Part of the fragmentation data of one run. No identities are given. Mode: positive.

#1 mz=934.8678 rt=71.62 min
634.6462  1.00
633.6755  0.80
635.6550  0.71
917.9155  0.64
606.6803  0.61
632.6125  0.38
605.6147  0.36
607.6105  0.27
604.6814  0.22
916.9659  0.19
311.3431  0.10
650.7566  0.08
625.6361  0.08
619.5619  0.07
661.6931  0.07
636.7026  0.06
649.6238  0.05
653.6511  0.05
899.7645  0.05
609.1530  0.05
283.2982  0.05
652.7290  0.04
576.6765  0.04
686.9176  0.04
631.5978  0.03
651.6783  0.03
822.5896  0.03
669.2121  0.03

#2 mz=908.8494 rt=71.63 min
607.6033  1.00
608.5820  0.92
606.6038  0.83
609.5956  0.62
605.5830  0.48
627.5734  0.42
891.8925  0.36
625.5873  0.23
604.6257  0.16
634.6489  0.08
579.6633  0.07
635.7079  0.06
580.6184  0.06
581.6852  0.05
633.6664  0.05
891.0723  0.04
653.6691  0.03
578.6199  0.03
603.5968  0.02
577.4156  0.02
626.5115  0.02

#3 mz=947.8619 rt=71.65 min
930.8822  1.00
620.5936  0.81
648.6986  0.75
647.6479  0.62
619.6362  0.58
930.0166  0.53
603.7625  0.34
887.8412  0.34
604.5508  0.33
902.8462  0.28
602.6630  0.25
651.6384  0.19
885.0337  0.17
671.2744  0.17
663.9471  0.16
649.6987  0.16
626.3318  0.16
618.6746  0.15
859.7120  0.14
913.0865  0.14
617.6693  0.14
929.1053  0.14
712.7174  0.13
500.0430  0.13
646.6865  0.12
681.7374  0.12
493.5280  0.12
353.3578  0.12

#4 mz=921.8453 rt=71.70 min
622.6534  1.00
620.5898  0.94
619.5574  0.61
904.9540  0.58
903.9246  0.45
606.6589  0.35
621.7089  0.35
886.9578  0.28
605.8038  0.28
639.6312  0.16
648.7517  0.13
602.8593  0.13
592.7053  0.12
876.5652  0.10
575.5014  0.08
623.6157  0.08
565.8387  0.08
627.6102  0.07
603.7324  0.07
637.6544  0.07
647.7253  0.07
593.7076  0.07
607.6207  0.06
641.7581  0.06
604.7477  0.05
503.4547  0.05
594.7219  0.05
683.6901  0.04

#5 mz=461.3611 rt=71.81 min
289.0906  1.00
303.1614  0.79
141.0949  0.66
155.0734  0.53
307.1203  0.40
99.0892  0.34
321.1989  0.33
85.1093  0.29
443.3687  0.21
149.0157  0.09
113.0919  0.06
403.4063  0.03
167.0441  0.03
287.7201  0.03
405.2654  0.03
444.4261  0.03
387.2333  0.03
416.2839  0.02

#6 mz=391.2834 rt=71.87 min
279.0855  1.00
148.9634  0.88
113.0720  0.35
166.9353  0.21
261.1013  0.15
71.1006  0.14
373.2335  0.10

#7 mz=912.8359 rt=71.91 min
895.8793  1.00
912.8468  0.60
563.5703  0.31
627.5913  0.30
629.5604  0.23
628.5775  0.21
626.5829  0.16
613.5967  0.13
895.0712  0.11
630.5742  0.08
639.6257  0.05
566.5870  0.05
653.5925  0.05
655.6279  0.04
631.5770  0.04
567.6477  0.03
625.5342  0.03
589.6027  0.03
565.6484  0.03
654.8330  0.03
607.7045  0.02
877.7244  0.02
606.7092  0.02

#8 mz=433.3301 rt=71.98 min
275.0842  1.00
289.1018  0.96
141.0836  0.70
127.0681  0.68
320.9341  0.40
85.1223  0.37
322.9573  0.32
293.2025  0.26
307.1732  0.24
148.9748  0.19
415.4240  0.15
99.0813  0.14
319.0333  0.05
211.0481  0.04
321.8365  0.04
289.7496  0.03
345.2642  0.03
416.3810  0.03
414.4445  0.03
388.1977  0.03
323.9833  0.02
209.0399  0.02
167.0359  0.02
141.8243  0.02

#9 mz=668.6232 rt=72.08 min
370.3624  1.00
371.3894  0.76
369.3562  0.37
650.6074  0.17
651.6100  0.11
623.4983  0.09
605.5723  0.07
311.3383  0.06
283.3354  0.04
633.7836  0.03
608.3262  0.03
632.9073  0.03
587.5229  0.03
551.5768  0.02
594.6540  0.02

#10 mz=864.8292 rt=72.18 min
563.5600  1.00
591.5770  0.89
847.7262  0.82
565.5619  0.78
537.6473  0.58
577.6238  0.58
564.5679  0.45
590.6901  0.20
605.6483  0.11
551.5521  0.09
848.9133  0.07
579.5685  0.07
846.2777  0.06
578.6432  0.05
562.6744  0.04
567.5836  0.04
829.8003  0.04
805.8732  0.04
819.9193  0.04
581.5892  0.04
593.7164  0.03
811.8939  0.03
710.5918  0.03
615.4242  0.03
538.4468  0.03
821.9437  0.03
644.5726  0.03
745.8237  0.03

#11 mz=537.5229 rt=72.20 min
520.2261  1.00
281.2623  0.54
519.5980  0.39
504.2184  0.34
282.0172  0.14
225.2534  0.13
521.1618  0.12
297.3690  0.11
239.2559  0.08
479.4287  0.07
477.4430  0.07
141.1577  0.06
169.2183  0.06
183.2092  0.05
481.1080  0.04
461.4421  0.03
113.1277  0.03
501.5775  0.03
137.1465  0.03
283.0957  0.02
151.1525  0.02
123.0437  0.02
505.1787  0.02
363.1942  0.02
502.4838  0.02

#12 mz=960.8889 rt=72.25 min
943.9280  1.00
661.6616  0.80
660.6522  0.70
633.6329  0.43
632.6530  0.42
605.5670  0.34
604.5961  0.32
659.6350  0.21
925.8867  0.17
687.6501  0.15
943.2576  0.13
603.5812  0.12
686.7000  0.12
631.6409  0.12
577.5419  0.06
662.7235  0.06
576.5206  0.06
578.6002  0.06
579.6318  0.04
689.7665  0.04
663.6730  0.04
688.6763  0.04
944.9648  0.03
658.6555  0.03
606.3888  0.03
685.6792  0.03
630.8658  0.02
575.6304  0.02

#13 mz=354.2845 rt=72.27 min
103.0753  1.00
175.0609  0.67
337.2260  0.31
336.3904  0.07

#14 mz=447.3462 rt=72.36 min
289.0668  1.00
141.0615  0.71
307.1512  0.29
99.1016  0.16
148.9861  0.05

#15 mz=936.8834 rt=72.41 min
635.6731  1.00
636.6636  0.86
634.6543  0.80
919.9272  0.77
637.6497  0.67
607.5970  0.59
608.6178  0.51
606.6449  0.47
633.6537  0.38
609.7073  0.34
605.6086  0.25
918.9001  0.24
632.6210  0.14
579.7034  0.13
662.6577  0.12
663.7104  0.12
604.6411  0.09
661.7561  0.09
621.6604  0.09
638.6776  0.08
580.5684  0.08
603.6147  0.07
627.6554  0.06
631.5469  0.05
901.9385  0.05
577.9424  0.05
617.5350  0.05
655.6349  0.04

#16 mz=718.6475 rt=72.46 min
184.0731  1.00
100.1120  0.06
109.1012  0.03
329.3695  0.02
243.1049  0.02
144.8857  0.02
127.0375  0.02
503.8196  0.02
96.9994  0.02
124.1304  0.02
414.8172  0.02

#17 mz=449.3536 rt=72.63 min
290.1490  1.00
291.1536  0.94
141.0682  0.74
431.3713  0.66
142.0827  0.61
289.1103  0.37
309.2470  0.32
308.2391  0.25
85.0899  0.24
99.0910  0.21
143.0965  0.16
100.0832  0.14
389.2618  0.10
391.3364  0.10
413.3448  0.08
432.3438  0.08
307.2097  0.07
407.3166  0.07
433.1842  0.07
148.9402  0.05
403.4784  0.05
151.0606  0.05
149.9689  0.04
361.2736  0.04
404.3799  0.04
386.4517  0.03
123.1422  0.03
387.3704  0.03

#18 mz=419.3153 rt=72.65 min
275.0583  1.00
127.0363  0.57
293.1127  0.27
85.0877  0.17
401.3115  0.16
148.9846  0.09
261.0497  0.08
289.0200  0.07
141.0511  0.04
363.2539  0.03
361.2836  0.03
113.0706  0.03
307.1824  0.02
402.2834  0.02
359.0808  0.02
377.1977  0.02

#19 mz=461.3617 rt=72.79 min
289.1238  1.00
303.1951  0.72
141.1016  0.63
155.1389  0.52
307.1891  0.39
99.1121  0.31
321.2224  0.27
443.3399  0.21
148.9878  0.09
302.3647  0.07
113.1254  0.06
167.0428  0.04
405.3178  0.04
444.4209  0.04
387.3626  0.03

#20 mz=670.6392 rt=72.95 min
652.5847  1.00
653.6085  0.63
610.4135  0.19
370.4179  0.18
635.6237  0.15
625.5675  0.14
414.3200  0.14
607.5101  0.13
397.3175  0.12
589.5466  0.12
371.3439  0.11
612.5031  0.11
634.6313  0.11
535.4718  0.10
596.5458  0.10
483.4398  0.09
482.4777  0.09
539.4847  0.08
628.6844  0.08
571.5959  0.07
497.3300  0.07
594.5133  0.07
383.4401  0.07
480.2518  0.06
555.6130  0.06
489.4877  0.06
640.4247  0.06
636.7784  0.06

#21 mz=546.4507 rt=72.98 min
447.2894  1.00
529.4597  0.32
528.5073  0.26
448.0910  0.07
486.3697  0.05
527.7277  0.04
483.4049  0.04
538.0103  0.03
490.5071  0.03
156.1785  0.02
416.2146  0.02
511.4792  0.02

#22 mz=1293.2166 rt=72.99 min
1275.3922  1.00
1233.3502  0.39
1041.9460  0.28
1230.5074  0.21
1276.4821  0.19
1191.3871  0.17
1274.4165  0.17
1231.3324  0.16
1211.2404  0.16
1258.2484  0.14
1257.5092  0.13
1118.1398  0.12
783.6538  0.12
1256.4203  0.12
1153.9834  0.12
1250.3667  0.11
772.5291  0.11
1134.8531  0.11
1215.3423  0.10
1176.6562  0.10
1263.9153  0.10
1247.4758  0.09
1249.3275  0.09
829.8115  0.09
1040.7631  0.09
1216.3326  0.09
1082.0942  0.09
1203.4984  0.08

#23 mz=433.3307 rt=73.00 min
275.1280  1.00
289.1477  0.82
141.0873  0.70
127.0774  0.62
320.9486  0.33
293.1729  0.30
322.9308  0.22
307.1813  0.21
148.9782  0.19
99.0945  0.18
415.4264  0.17
288.3606  0.10
274.2663  0.07
416.3593  0.05
289.7698  0.04
318.9594  0.04
210.9694  0.03
209.0644  0.02

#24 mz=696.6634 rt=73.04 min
678.6046  1.00
679.5266  0.39
311.2205  0.25
633.5350  0.16
615.6883  0.14
640.5095  0.13
622.4670  0.13
651.5563  0.09
579.4965  0.09
636.7523  0.08
643.4556  0.08
392.2823  0.07
680.4314  0.06
661.5341  0.06
650.7245  0.06
638.6498  0.06
370.3297  0.05
653.4371  0.05
609.2500  0.05
313.2693  0.05
660.5516  0.05
552.6320  0.04
654.5792  0.04
566.3999  0.04
623.5881  0.04
604.4987  0.04
620.4402  0.04
419.3324  0.04

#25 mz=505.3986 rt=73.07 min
487.4306  1.00
488.4890  0.29
445.2749  0.14
469.5211  0.12
447.3903  0.09
496.9191  0.08
283.1315  0.08
417.3807  0.07
333.2832  0.07
435.4996  0.06
470.3959  0.06
431.3660  0.06
123.1327  0.05
373.4056  0.05
391.4291  0.05
489.1718  0.04
460.3146  0.04
406.3015  0.04
449.3394  0.04
429.3537  0.04
225.2145  0.04
267.1803  0.03
416.2586  0.03
497.5325  0.03
195.1453  0.03
361.3982  0.03
281.2076  0.03
408.1075  0.03

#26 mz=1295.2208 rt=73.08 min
1277.4392  1.00
1042.9396  0.81
1044.0469  0.58
1040.8070  0.44
1235.4841  0.27
1278.3552  0.24
1083.0326  0.21
1207.5570  0.21
1041.8495  0.21
1250.9497  0.18
1109.5574  0.17
1234.5627  0.17
1124.8990  0.17
1265.1051  0.15
1110.9288  0.15
789.6506  0.15
1232.4982  0.14
1237.7095  0.13
1099.8682  0.12
1259.4601  0.12
1225.4558  0.11
1217.4115  0.11
1239.1313  0.11
915.8938  0.10
1268.5493  0.10
369.2998  0.10
1103.9119  0.09
1231.3296  0.09

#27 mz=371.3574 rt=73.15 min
195.0357  1.00
116.9679  0.23
371.3585  0.23
268.9493  0.09
310.9966  0.07
329.0069  0.05
159.0147  0.03
353.0433  0.02
118.9834  0.02
192.8972  0.02

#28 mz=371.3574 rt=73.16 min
328.9573  1.00
355.0645  0.62
259.1411  0.40
353.1216  0.29
194.9796  0.18
294.9154  0.13
146.9760  0.12
244.1888  0.11
128.9919  0.10
311.0094  0.10
258.1890  0.10
241.0033  0.10
288.2393  0.09
274.3171  0.08
260.1942  0.07
234.1405  0.07
203.0574  0.06
162.0910  0.06
136.0912  0.06
245.2242  0.06
135.0638  0.06
161.0103  0.06
216.1263  0.06
230.2010  0.06
330.0710  0.05
148.0227  0.05
204.0783  0.05
287.2628  0.05

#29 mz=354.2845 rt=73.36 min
103.0571  1.00
175.0563  0.66
337.2426  0.31
336.3493  0.07

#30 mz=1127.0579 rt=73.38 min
1110.2185  1.00
1109.3611  0.69
1108.3606  0.26
1110.9817  0.13
755.8766  0.06
749.9148  0.06
1067.0457  0.06
954.1376  0.06
1065.2719  0.06
393.3411  0.05
1039.3142  0.05
1092.3741  0.05
1040.1582  0.05
972.0441  0.05
1091.0826  0.05
1068.3098  0.05
1069.1135  0.05
353.3653  0.05
1081.1737  0.05
821.7438  0.04
753.7139  0.04
831.8855  0.04
273.2046  0.04
313.2883  0.04
1066.3638  0.04
529.6209  0.04
599.5546  0.04
818.0404  0.04

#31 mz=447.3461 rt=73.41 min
289.0563  1.00
141.0560  0.70
307.2377  0.27
99.0963  0.17
85.1053  0.17
148.9655  0.05

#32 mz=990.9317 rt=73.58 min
691.7253  1.00
690.7372  0.76
604.6404  0.45
973.9762  0.42
689.7277  0.39
605.6052  0.37
688.7214  0.21
603.6417  0.17
717.7531  0.14
692.7190  0.13
606.6160  0.12
607.6185  0.12
693.7628  0.10
716.7428  0.08
578.6107  0.08
972.8927  0.07
577.5723  0.06
579.6553  0.06
576.6679  0.05
719.8442  0.05
687.7880  0.04
575.6292  0.03
715.7896  0.03
956.1809  0.03
718.8698  0.02

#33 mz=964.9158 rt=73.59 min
311.2944  1.00
312.2959  0.71
691.6536  0.34
665.6432  0.31
399.4416  0.27
169.1450  0.26
357.1143  0.25
443.0070  0.25
123.1142  0.24
183.1366  0.24
793.9089  0.22
180.8369  0.21
250.2576  0.21
644.4373  0.21
335.3923  0.20
392.0539  0.20
156.0469  0.19

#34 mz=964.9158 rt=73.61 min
691.7170  1.00
578.5569  0.91
690.7206  0.73
665.6860  0.69
579.5535  0.67
664.6832  0.60
663.6813  0.46
662.7943  0.27
947.9495  0.27
946.9399  0.25
577.5729  0.21
606.5769  0.19
607.6313  0.14
689.6899  0.11
693.7241  0.10
692.7750  0.07
580.4474  0.06
662.1577  0.06
635.0026  0.05
719.8042  0.05
551.5162  0.05
904.7581  0.04
635.6873  0.04
312.2634  0.04
311.3524  0.04
605.6359  0.04
929.8573  0.04
949.0625  0.03

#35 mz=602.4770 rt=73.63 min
584.5203  1.00
585.4982  0.43
156.0976  0.41
583.6646  0.23
567.3698  0.18
544.4186  0.18
521.2717  0.17
542.4762  0.16
265.1928  0.16
319.2574  0.15
263.1656  0.13
320.3924  0.12
566.4281  0.12
546.6473  0.11
528.5281  0.11
539.4138  0.11
503.3813  0.10
321.2240  0.08
593.5250  0.08
416.3539  0.08
447.2415  0.07
545.6764  0.07
527.4711  0.07
397.3040  0.07
485.3419  0.07
385.0523  0.07
245.1661  0.06
472.2966  0.06

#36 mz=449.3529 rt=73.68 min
291.1310  1.00
290.1566  0.95
141.0652  0.77
431.3977  0.68
142.0914  0.67
289.0843  0.42
309.1842  0.37
308.1294  0.26
99.0896  0.25
143.1113  0.16
100.1377  0.10
413.3900  0.09
391.3119  0.08
430.4296  0.08
307.2407  0.08
432.2701  0.06
389.4115  0.06
433.1091  0.05
421.3586  0.05
403.4256  0.05
150.0580  0.05
148.9475  0.05
375.4613  0.03
123.1632  0.03
351.3860  0.03
151.0562  0.03
361.3019  0.03
387.4768  0.02

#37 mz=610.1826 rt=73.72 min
355.0694  1.00
285.0094  0.31
221.0839  0.27
299.0614  0.19
281.0509  0.17
149.0447  0.16
239.0944  0.13
400.9842  0.13
415.0363  0.09
100.1121  0.07
418.9939  0.06
266.9985  0.05
344.9759  0.05
167.0552  0.04
283.2621  0.04
225.0427  0.02

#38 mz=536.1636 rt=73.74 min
299.0618  1.00
281.0512  0.84
149.0448  0.73
344.9763  0.34
415.0367  0.17
167.0553  0.15
221.0842  0.13
359.0285  0.13
100.1122  0.12
326.9658  0.11
341.0179  0.10
225.0430  0.09
223.0633  0.08
239.0946  0.06
147.0653  0.05
355.0700  0.03
109.1015  0.03
283.0307  0.02
95.0860  0.02

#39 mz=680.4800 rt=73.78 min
662.5453  1.00
624.4666  0.43
663.5718  0.37
606.4566  0.11
661.8469  0.10
623.7508  0.09
645.5446  0.08
620.4193  0.08
617.5328  0.08
635.6421  0.06
568.5188  0.05
622.5856  0.05
608.4980  0.04
644.6731  0.03
627.6519  0.03
599.6785  0.03
632.5281  0.02
603.5865  0.02
545.5510  0.02
646.6111  0.02
345.2919  0.02
634.4798  0.02
383.2316  0.02
552.2919  0.02
361.2457  0.02
586.5637  0.02

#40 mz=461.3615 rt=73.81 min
289.0609  1.00
303.1170  0.84
141.0457  0.66
155.0636  0.45
307.1013  0.41
99.1030  0.32
321.1508  0.30
85.0945  0.28
443.3042  0.21
148.9149  0.08
113.0880  0.07
83.0821  0.07
444.3097  0.04
287.8811  0.04
405.2355  0.04
166.9836  0.03
301.9128  0.03
403.2849  0.03

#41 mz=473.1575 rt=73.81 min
195.0358  1.00
237.0828  0.35
116.9679  0.23
417.2191  0.06
103.0755  0.05
361.1552  0.03
100.1119  0.02

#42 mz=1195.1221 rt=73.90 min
1178.1571  1.00
1177.2249  0.18
1176.4114  0.10
1179.0801  0.06
477.3993  0.05
1135.2164  0.05
1096.0216  0.05
1022.0164  0.05
695.7156  0.04
409.2867  0.04
749.8269  0.04
619.7386  0.04
1137.2551  0.04
271.1145  0.04
755.7635  0.04
687.7267  0.03
613.7941  0.03
327.3401  0.03
341.3174  0.03
599.6085  0.03
435.3974  0.03
415.3336  0.03
299.3107  0.03
817.9070  0.03
617.6459  0.03
885.9716  0.03
421.4460  0.03
465.4862  0.03

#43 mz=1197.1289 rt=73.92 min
1180.2448  1.00
1179.4482  0.56
1178.2329  0.17
1161.2667  0.07
684.4139  0.06
1137.4741  0.06
314.2355  0.05
1024.0396  0.05
273.2407  0.05
546.5841  0.04
382.3811  0.04
435.4513  0.04
620.5573  0.04
688.7001  0.04
1123.3074  0.04
682.8729  0.04
757.8885  0.04
842.7018  0.04
347.3762  0.04
301.2847  0.04
1136.6244  0.04
1162.1846  0.04
902.9199  0.04
1080.2542  0.04
1098.2070  0.04
261.2179  0.03
1163.2206  0.03
533.5131  0.03

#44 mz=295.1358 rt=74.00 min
277.1973  1.00
237.1181  0.34
259.2399  0.15
235.1310  0.09
149.1680  0.08
278.2480  0.08
123.0255  0.08
249.2115  0.08
253.1880  0.07
207.0892  0.07
221.1699  0.06
179.0631  0.05
159.1404  0.05
263.3267  0.04
193.2053  0.04
177.0952  0.04
239.2247  0.04
238.2659  0.03
99.1148  0.03
267.1873  0.03
157.1357  0.03
165.1617  0.03
151.1332  0.03
209.2472  0.03
169.1453  0.03
183.1260  0.03
217.2243  0.03
109.1318  0.02

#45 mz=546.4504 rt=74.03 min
447.3280  1.00
529.3510  0.31
528.3306  0.22
446.3825  0.05
486.3560  0.04
488.2523  0.04
510.4691  0.03
483.2465  0.03
448.2694  0.03
416.4535  0.02
511.4126  0.02

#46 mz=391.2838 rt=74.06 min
279.1353  1.00
148.9816  0.97
113.0826  0.34
261.0633  0.21
167.0001  0.20
71.1005  0.12
373.3413  0.11
259.9743  0.02
279.8992  0.02

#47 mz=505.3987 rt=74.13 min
487.4956  1.00
488.4001  0.35
445.4596  0.19
460.4283  0.16
459.6622  0.12
497.2674  0.10
486.8757  0.09
375.4258  0.08
283.1513  0.07
393.3887  0.06
428.3954  0.06
450.5323  0.06
417.0923  0.06
457.5090  0.06
442.2400  0.06
377.8161  0.05
191.1609  0.05
499.1903  0.05
429.3751  0.04
331.4087  0.04
211.2034  0.04
470.5174  0.04
267.2970  0.04
423.5021  0.04
235.2282  0.03
406.4722  0.03
424.4767  0.03
408.4420  0.03

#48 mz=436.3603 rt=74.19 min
391.3235  1.00
100.1142  0.55
418.3811  0.20
419.3155  0.10
417.4970  0.05
323.0022  0.05
392.2226  0.03
376.3451  0.03
401.3400  0.03
325.0509  0.03
400.3966  0.03
324.0558  0.03
122.9913  0.03
306.2523  0.03
99.1011  0.03
337.3497  0.02
378.3440  0.02

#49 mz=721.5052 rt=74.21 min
703.6002  1.00
661.4596  0.66
704.7744  0.56
685.8063  0.18
679.4974  0.17
184.0087  0.16
647.3198  0.12
702.8921  0.12
523.5392  0.11
663.6598  0.10
395.3027  0.09
595.4451  0.08
665.5579  0.08
548.3299  0.08
185.0710  0.08
644.8740  0.07
513.6087  0.07
329.2422  0.07
604.5122  0.07
626.5751  0.07
547.5741  0.07
601.5354  0.07
627.5718  0.07
503.7470  0.07
589.7056  0.06
603.5570  0.06
660.2070  0.06
693.6815  0.06

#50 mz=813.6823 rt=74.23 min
183.9781  1.00
795.7751  0.70
796.7522  0.08
794.8674  0.08
628.6096  0.07
753.8308  0.07
760.2397  0.03
627.5988  0.03
778.6294  0.03
755.9036  0.03
768.7466  0.02
757.8312  0.02
737.0442  0.02
777.8987  0.02
754.8115  0.02
770.2783  0.02

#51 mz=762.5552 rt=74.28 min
100.1121  1.00
184.0730  0.83
551.3271  0.15
607.3892  0.09
495.2646  0.09
663.4567  0.02
185.0772  0.02

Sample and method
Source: Mus musculus
Instrument: LTQ Orbitrap Velos Pro
This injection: material: lung; method: lipidomics LC-MS/MS positive mode, LTQ Orbitrap Velos Pro; time: 2 days
Dataset: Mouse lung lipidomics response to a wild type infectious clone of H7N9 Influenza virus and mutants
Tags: omics, lipidomics, H7N9
